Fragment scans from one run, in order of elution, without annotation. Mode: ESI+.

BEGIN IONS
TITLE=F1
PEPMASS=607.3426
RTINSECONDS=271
86.0971 8
133.0605 4
136.0769 18
155.0837 12
183.1508 13
185.1665 17
213.0894 17
213.1618 15
217.1381 9
230.1163 100
231.1185 15
240.1725 5
245.1315 14
252.1360 8
261.1255 6
337.2291 37
338.2327 8
365.2248 19
376.2318 6
399.2073 8
408.1971 6
581.3523 6
592.3931 19
593.4013 5
594.3355 7
END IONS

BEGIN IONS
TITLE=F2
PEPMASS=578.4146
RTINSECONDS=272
114.0928 2
124.1132 1
126.1284 1
145.1033 1
147.1182 1
159.1189 1
161.1346 3
162.1384 1
255.2144 12
256.2173 2
273.2259 3
274.2297 1
435.2812 3
436.2835 1
560.4041 7
561.4058 3
562.4022 1
576.3999 1
578.4149 100
END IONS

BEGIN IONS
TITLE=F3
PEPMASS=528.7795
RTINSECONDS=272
85.0295 3
91.0401 1
97.0298 2
115.0405 3
126.1305 1
127.0406 3
133.0509 1
145.0512 6
147.1184 1
161.1348 4
163.0614 2
255.2161 5
256.2165 2
273.2269 2
416.3594 21
417.3622 7
418.3680 1
435.2811 1
457.2128 11
457.7155 7
458.2150 3
462.7566 2
519.7758 8
520.2734 7
520.7701 3
521.2781 1
526.2593 1
528.7794 100
END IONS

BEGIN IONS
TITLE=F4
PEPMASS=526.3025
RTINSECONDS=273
85.0292 10
91.0392 6
97.0300 19
114.0932 7
115.0395 16
126.1293 6
127.0412 16
133.0532 11
145.0511 33
147.1181 5
161.1348 25
163.0624 15
255.2142 33
256.2195 5
273.2249 14
416.3597 100
417.3616 33
418.3644 5
435.2805 5
447.7516 6
457.2142 61
457.7141 22
462.7614 11
479.1480 7
519.7750 49
520.2750 30
520.7703 12
521.2738 5
END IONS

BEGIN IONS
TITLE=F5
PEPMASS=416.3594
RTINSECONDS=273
70.0655 1
114.0933 3
124.1132 1
126.1296 2
133.1032 1
135.1190 1
147.1181 4
159.1190 2
161.1339 14
162.1372 2
173.1343 1
199.1472 1
255.2142 14
256.2189 3
273.2250 14
274.2300 4
398.3495 18
399.3502 6
416.3591 100
END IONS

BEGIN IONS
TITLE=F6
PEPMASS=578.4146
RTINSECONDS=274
91.0408 1
114.0923 2
124.1148 1
126.1297 1
135.1185 1
145.0527 1
145.1052 1
147.1189 2
159.1187 1
161.1345 6
173.1329 1
255.2140 14
256.2199 3
273.2253 2
398.3468 1
404.7329 1
435.2809 4
436.2882 1
560.4044 7
561.4069 3
562.4110 1
576.3958 1
578.4149 100
END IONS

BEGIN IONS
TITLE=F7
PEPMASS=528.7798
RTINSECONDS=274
85.0307 3
97.0290 2
114.0898 1
115.0406 5
124.1151 1
127.0412 3
133.0516 2
145.0505 9
161.1347 3
163.0631 3
255.2145 7
256.2205 1
273.2309 2
416.3593 24
417.3625 8
435.2806 3
457.2123 9
457.7166 7
458.2190 3
462.7628 2
479.1439 2
519.7766 10
520.2762 10
520.7716 4
521.2606 1
526.7666 2
527.2534 1
528.7798 100
END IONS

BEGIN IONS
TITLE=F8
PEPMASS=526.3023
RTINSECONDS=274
85.0291 17
97.0311 16
114.0937 6
115.0420 10
120.0835 6
121.1047 6
126.1302 7
127.0413 18
133.0513 11
145.0515 30
147.1169 9
149.1322 6
159.1191 6
161.1346 25
163.0629 11
255.2144 29
256.2154 9
273.2209 7
329.0984 5
398.3530 8
416.3606 100
417.3622 35
418.3608 5
457.2164 41
457.7172 16
519.7704 48
520.2764 23
520.7748 7
END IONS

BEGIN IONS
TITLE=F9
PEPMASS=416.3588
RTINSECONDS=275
114.0924 3
147.1174 6
161.1353 22
162.1382 3
255.2114 14
273.2269 18
274.2323 4
398.3476 12
399.3488 3
416.3610 100
END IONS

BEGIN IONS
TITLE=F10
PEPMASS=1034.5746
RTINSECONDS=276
255.2175 4
256.2204 2
273.2251 3
416.3591 8
578.4136 2
1034.5692 100
END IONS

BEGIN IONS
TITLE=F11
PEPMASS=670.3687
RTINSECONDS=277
86.0970 7
120.0829 20
225.1248 5
243.1400 7
484.2505 7
622.0419 100
623.0444 21
664.3636 6
670.3666 38
END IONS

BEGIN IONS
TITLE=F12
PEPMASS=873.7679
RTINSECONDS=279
70.0675 22
159.0940 20
183.1532 60
184.1551 9
188.0733 77
205.1002 55
206.1036 8
211.1464 42
212.1077 34
256.1308 11
268.1671 9
318.1860 23
408.2072 9
415.2405 100
416.2418 30
465.2263 9
490.2505 9
513.7664 13
514.2595 9
534.2261 29
535.2340 12
556.3125 13
570.2912 9
605.2747 17
647.3136 9
690.3599 20
718.3527 37
719.3644 19
END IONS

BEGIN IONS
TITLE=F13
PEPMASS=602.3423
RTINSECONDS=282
84.0455 7
86.0987 24
101.0729 27
120.0827 100
121.0861 11
132.1039 7
188.0988 12
200.1078 6
202.0933 9
233.1684 14
245.1910 33
246.1935 6
272.1390 19
293.1688 27
307.1631 20
315.6776 8
339.2110 6
371.1955 60
371.6942 19
375.1901 6
403.1825 49
404.1846 8
406.7156 35
407.2148 17
407.7144 8
480.2516 7
585.3231 12
586.3280 6
END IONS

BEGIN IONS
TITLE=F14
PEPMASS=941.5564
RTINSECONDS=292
136.0776 38
169.1375 11
181.1004 23
183.1521 10
197.1329 14
211.1483 15
231.1745 17
258.1125 9
275.1077 12
292.1348 83
293.1392 10
310.2178 9
421.1796 66
422.1838 14
441.3161 27
442.3195 9
615.8842 10
617.3046 15
672.4259 8
730.3921 19
730.9682 22
731.4704 17
795.4915 8
825.9687 19
826.4669 15
882.5078 12
883.0161 16
941.5532 100
END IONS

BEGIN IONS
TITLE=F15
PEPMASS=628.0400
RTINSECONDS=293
70.0684 18
86.0988 35
118.0875 10
136.0778 100
137.0784 9
147.0462 8
169.1377 18
181.1008 64
182.1028 10
183.1535 20
197.1312 24
209.0952 7
211.1483 18
230.1152 7
231.1745 44
232.1763 11
258.1101 14
275.1086 14
292.1345 93
293.1396 15
310.2189 11
410.2663 7
421.1788 31
422.1835 10
510.8165 10
518.2421 7
598.8386 10
617.3020 11
END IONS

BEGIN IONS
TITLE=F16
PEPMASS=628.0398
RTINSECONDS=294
70.0685 14
86.0981 32
118.0882 9
136.0776 100
147.0442 8
169.1377 24
181.1000 43
183.1522 9
184.1577 7
197.1333 23
199.1045 6
211.1485 7
231.1742 42
232.1767 8
258.0848 6
258.1150 11
264.1356 8
275.1072 14
280.1717 8
292.1338 58
293.1381 7
326.1714 7
338.1455 6
421.1817 28
422.1854 10
599.3572 6
615.8651 7
625.0472 12
END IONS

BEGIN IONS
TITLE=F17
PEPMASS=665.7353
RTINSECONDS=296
70.0670 5
86.0987 21
101.0735 11
118.0887 8
136.0773 27
169.1375 19
183.1546 6
197.1278 4
230.1215 8
231.1752 22
241.0865 9
249.1650 25
250.1669 5
258.1147 14
277.1624 12
292.1366 14
355.1716 5
405.2204 20
406.2352 5
421.1910 5
510.8141 5
512.3045 4
534.2686 11
615.8839 4
622.0402 100
623.0515 11
630.3683 4
654.3843 4
END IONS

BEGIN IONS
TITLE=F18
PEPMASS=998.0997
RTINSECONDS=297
101.0724 20
136.0784 13
211.1487 17
231.1757 12
249.1651 26
258.1128 40
277.1614 25
292.1367 13
310.2200 9
405.2207 60
406.2239 16
421.1846 12
441.3167 32
506.2735 13
534.2664 66
535.2714 16
730.3903 16
730.9695 13
731.4711 14
843.4799 15
844.4832 11
882.5231 13
883.0192 13
883.5212 12
900.5065 9
939.0615 13
940.0662 11
998.1007 100
END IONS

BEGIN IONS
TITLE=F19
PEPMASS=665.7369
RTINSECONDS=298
70.0652 7
86.0993 17
101.0728 14
118.0889 6
136.0790 24
169.1411 7
197.1317 7
211.1505 4
231.1737 11
232.1788 4
249.1631 22
258.1110 8
277.1615 10
292.1325 8
405.2245 11
406.2315 7
410.2601 4
421.1874 7
496.8170 6
534.2736 8
540.0231 5
558.0309 5
622.0435 100
623.0399 16
640.4149 4
END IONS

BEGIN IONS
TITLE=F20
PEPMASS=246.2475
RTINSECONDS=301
70.0659 3
88.0791 10
102.0937 5
106.0888 8
202.2202 3
228.2358 11
244.2105 3
246.2476 100
END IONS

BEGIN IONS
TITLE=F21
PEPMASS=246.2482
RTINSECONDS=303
70.0670 5
88.0770 10
102.0931 6
106.0886 8
184.2132 4
202.2240 6
228.2375 22
229.2378 3
246.2479 100
END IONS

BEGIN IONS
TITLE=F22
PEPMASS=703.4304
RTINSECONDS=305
86.0981 92
118.0873 14
136.0779 100
169.1378 22
181.0990 29
183.1530 33
197.1338 21
199.1844 75
200.1875 13
211.1482 15
227.1787 92
231.1748 77
249.1615 15
258.1146 26
292.1354 88
293.1387 12
310.2183 13
390.2454 15
404.1601 14
405.2209 19
421.1807 45
422.1794 14
510.8147 14
518.3080 26
534.2652 22
647.3505 39
648.3489 18
654.3932 16
END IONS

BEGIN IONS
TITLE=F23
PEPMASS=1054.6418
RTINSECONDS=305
136.0775 20
181.1005 9
199.1843 22
211.1479 14
227.1791 39
231.1732 15
258.1130 21
292.1339 39
324.2362 9
390.2462 18
405.2201 11
407.2732 9
421.1813 38
441.3152 32
442.3223 10
518.3069 28
534.2651 21
619.3565 9
647.3522 64
648.3517 29
730.9667 10
843.4764 12
939.0554 8
939.5579 14
940.0600 10
956.5646 14
995.5991 10
1054.6418 100
END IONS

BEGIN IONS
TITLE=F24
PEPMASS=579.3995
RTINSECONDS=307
147.1213 5
161.1353 24
162.1370 5
255.2140 19
256.2215 6
273.2245 100
274.2292 27
417.3436 35
418.3485 15
END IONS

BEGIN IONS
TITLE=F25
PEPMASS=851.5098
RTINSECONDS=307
86.0979 9
169.1366 57
183.1526 25
197.1322 12
211.1470 29
231.1743 70
310.2186 11
324.2329 22
338.1402 46
409.2166 75
410.2198 18
437.2099 100
438.2156 25
441.3152 36
442.3196 10
461.2803 10
510.8137 11
550.2971 36
551.3005 12
607.3180 20
615.8811 10
630.8438 11
631.3580 9
679.3777 14
679.8773 11
711.4135 10
735.9240 10
792.9636 9
END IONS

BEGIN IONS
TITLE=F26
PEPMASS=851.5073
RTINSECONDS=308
70.0674 12
86.0973 20
169.1361 62
170.1384 10
183.1512 21
197.1326 18
211.1481 34
231.1738 52
232.1764 10
324.2338 12
338.1396 52
339.1428 12
341.1913 10
409.2146 44
410.2148 12
437.2094 100
438.2154 25
441.3116 33
442.3195 9
550.2972 32
607.3181 13
615.8844 10
630.8486 12
679.3712 13
683.4081 10
711.4073 11
735.9194 10
736.4218 11
END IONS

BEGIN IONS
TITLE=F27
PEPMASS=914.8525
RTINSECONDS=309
173.1298 16
199.1115 27
226.1218 15
227.1059 60
249.1303 30
296.1997 17
298.1819 18
326.1750 51
340.1671 42
342.1804 18
453.2526 48
454.2590 17
455.2727 34
472.3025 16
475.2270 91
476.2347 25
545.8041 19
555.3376 15
583.3332 100
584.3366 33
635.3671 31
636.3574 19
638.3599 36
653.3679 69
654.3752 45
809.4354 18
834.4838 17
908.5029 19
END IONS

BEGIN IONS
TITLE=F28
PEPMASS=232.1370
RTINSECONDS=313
132.0810 6
134.0978 5
135.1065 6
146.0981 6
158.0988 7
160.0772 5
161.0862 11
162.0925 7
175.1018 15
176.1078 12
189.0816 43
190.0877 6
204.1051 100
205.1070 13
217.1174 5
232.1375 15
END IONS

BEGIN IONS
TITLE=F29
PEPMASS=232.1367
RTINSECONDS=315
134.0993 6
135.1064 8
158.0983 5
160.0804 4
161.0864 9
162.0975 5
175.1028 11
176.1086 14
189.0813 32
190.0844 6
204.1050 100
205.1096 5
232.1398 12
END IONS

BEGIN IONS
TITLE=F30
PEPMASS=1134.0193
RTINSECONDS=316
86.0977 61
116.0723 100
117.0770 7
136.0778 43
143.1204 29
171.1143 10
187.1477 16
216.1040 8
229.1591 33
230.1601 12
244.0975 9
272.1673 7
1076.4803 7
1113.2583 7
1120.0138 11
1120.2645 13
1120.5212 8
1120.7631 9
1121.0271 7
1125.2642 7
1128.7600 8
1129.0142 10
1129.2803 13
1129.5100 15
1129.7601 13
1130.0149 8
1130.5157 7
1134.0210 17
END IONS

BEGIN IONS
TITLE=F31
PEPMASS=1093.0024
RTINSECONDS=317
86.0985 47
116.0722 100
136.0776 51
137.0783 7
142.0688 6
143.1191 38
171.1153 18
187.1493 25
188.1496 7
215.1389 11
216.1030 10
221.0989 6
226.0903 6
229.1593 37
230.1620 6
240.1370 6
244.0976 12
272.1664 8
341.1850 16
1001.7064 6
1036.9727 6
1053.4810 8
1064.4907 14
1064.7267 9
1064.9944 11
1065.7399 6
1088.5035 7
1092.9991 42
END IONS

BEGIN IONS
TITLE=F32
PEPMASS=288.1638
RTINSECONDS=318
115.0562 19
135.0458 18
137.0609 41
143.0518 22
144.0556 4
147.0821 4
160.0548 11
161.0612 8
171.0460 21
172.0524 4
175.0790 11
188.0491 8
201.0584 16
203.0734 100
204.0764 8
288.1635 11
END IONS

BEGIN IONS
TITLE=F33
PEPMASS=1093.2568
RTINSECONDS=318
70.0680 7
86.0976 49
116.0723 100
117.0779 7
136.0773 51
143.1193 42
154.1624 7
171.1163 17
187.1456 17
215.1450 12
229.1592 36
244.0971 11
272.1625 12
341.1869 19
1029.4697 11
1036.2274 7
1036.4672 7
1060.2345 7
1063.9841 7
1064.2448 9
1064.4835 12
1064.7297 9
1064.9948 8
1065.2450 10
1065.4878 7
1088.7480 9
1089.2488 7
1093.2563 93
END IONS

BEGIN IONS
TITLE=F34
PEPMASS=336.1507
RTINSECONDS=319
104.0536 8
149.0631 29
165.0564 6
188.0950 100
189.0979 8
336.1530 12
END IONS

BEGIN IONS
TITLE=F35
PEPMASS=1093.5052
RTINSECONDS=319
70.0681 8
86.0980 60
116.0722 100
136.0774 62
143.1206 39
154.1612 6
171.1146 12
187.1468 26
215.1434 10
216.1014 9
228.1386 6
229.1587 32
244.0958 11
272.1657 11
341.1881 11
1057.2388 8
1057.4969 6
1057.7401 6
1057.9811 6
1060.2206 6
1064.2350 9
1064.4882 17
1064.7349 15
1064.9910 11
1065.2380 6
1088.7511 6
1089.0032 9
1093.5070 90
END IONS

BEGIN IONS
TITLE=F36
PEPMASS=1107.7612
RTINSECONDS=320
70.0670 5
86.0976 38
116.0726 100
117.0762 6
136.0770 62
143.1205 88
171.1158 20
187.1465 16
197.1360 8
211.1813 7
215.1424 8
229.1567 27
244.0983 9
254.1514 6
272.1651 10
273.1690 6
1039.2238 6
1072.0037 10
1078.7388 9
1079.0060 8
1102.9930 5
1103.7397 6
1107.7727 23
END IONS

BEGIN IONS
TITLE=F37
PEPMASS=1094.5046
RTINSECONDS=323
86.0971 50
87.0991 5
116.0725 100
117.0749 8
136.0774 33
137.0795 5
142.0728 6
143.1182 25
171.1153 18
187.1479 22
215.1411 7
216.0977 11
228.1394 5
229.1591 31
244.0915 7
244.1281 6
254.1537 8
272.1649 9
341.1843 23
345.1634 5
386.2126 5
1029.2260 5
1029.7101 6
1057.4716 5
1060.7318 5
1064.9855 5
1093.0012 31
END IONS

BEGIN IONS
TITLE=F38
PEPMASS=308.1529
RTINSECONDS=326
104.0508 4
121.0662 12
188.0964 100
189.0962 14
END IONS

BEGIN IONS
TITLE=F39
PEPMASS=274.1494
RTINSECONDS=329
124.0769 27
135.0458 100
136.0495 7
139.1007 7
151.1507 5
195.1411 7
274.1465 26
END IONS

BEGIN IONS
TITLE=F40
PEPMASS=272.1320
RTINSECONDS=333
115.0549 18
135.0457 45
136.0479 5
137.0838 4
143.0511 29
144.0566 5
159.0464 7
171.0468 22
173.0617 8
201.0576 100
202.0594 10
272.1312 15
END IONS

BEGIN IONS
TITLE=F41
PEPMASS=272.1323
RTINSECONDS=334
115.0560 25
135.0459 51
143.0507 30
159.0456 8
171.0462 24
173.0620 10
201.0572 100
202.0604 10
272.1325 14
END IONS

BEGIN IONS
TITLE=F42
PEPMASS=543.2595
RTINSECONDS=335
135.0486 5
201.0578 20
272.1318 100
273.1371 15
END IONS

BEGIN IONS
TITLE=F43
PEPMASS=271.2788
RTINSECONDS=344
71.0876 5
88.0602 5
88.0778 30
102.0927 23
106.0881 47
107.0919 6
115.0550 16
135.0441 25
136.0478 5
143.0525 21
159.0428 6
171.0457 14
183.1756 7
201.0584 44
202.0611 14
212.2386 7
230.2520 20
240.2366 73
241.2422 6
254.2461 8
256.2667 100
257.2698 6
END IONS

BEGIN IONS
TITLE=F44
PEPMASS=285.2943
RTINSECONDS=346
183.1766 6
201.0574 11
240.2361 100
241.2399 13
285.2940 5
END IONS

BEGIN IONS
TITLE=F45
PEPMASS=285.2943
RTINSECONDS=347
135.0449 7
143.0507 5
183.1777 5
201.0578 14
240.2360 100
241.2386 13
285.2968 6
END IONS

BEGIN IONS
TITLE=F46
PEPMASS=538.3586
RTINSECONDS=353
104.1072 26
105.1121 6
184.0766 100
185.0809 12
258.1192 6
337.2728 4
520.3540 7
538.3644 30
END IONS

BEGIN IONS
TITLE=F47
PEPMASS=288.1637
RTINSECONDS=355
135.0456 100
136.0487 8
138.0931 30
288.1634 37
END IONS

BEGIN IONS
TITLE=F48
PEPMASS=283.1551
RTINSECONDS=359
115.0558 18
135.0455 28
143.0508 22
151.1016 6
171.0452 17
173.0599 7
201.0579 100
END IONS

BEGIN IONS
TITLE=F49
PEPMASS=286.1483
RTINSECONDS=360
115.0557 17
135.0457 33
143.0510 23
151.1012 4
159.0462 5
171.0465 21
173.0621 9
201.0576 100
202.0610 11
286.1482 16
END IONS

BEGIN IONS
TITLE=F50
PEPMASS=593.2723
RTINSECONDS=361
308.1304 100
309.1330 19
326.1413 12
END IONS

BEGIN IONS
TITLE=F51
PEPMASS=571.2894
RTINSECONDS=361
201.0577 20
286.1482 100
287.1516 20
END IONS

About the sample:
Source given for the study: food metagenome
Mass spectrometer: maXis
Study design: Untargeted metabolomics of diverse complex food samples, including condiments, sauces, spices and sweeteners, extracted with ethanol. The study is a survey of food chemistry with no designed group comparison.
Preparation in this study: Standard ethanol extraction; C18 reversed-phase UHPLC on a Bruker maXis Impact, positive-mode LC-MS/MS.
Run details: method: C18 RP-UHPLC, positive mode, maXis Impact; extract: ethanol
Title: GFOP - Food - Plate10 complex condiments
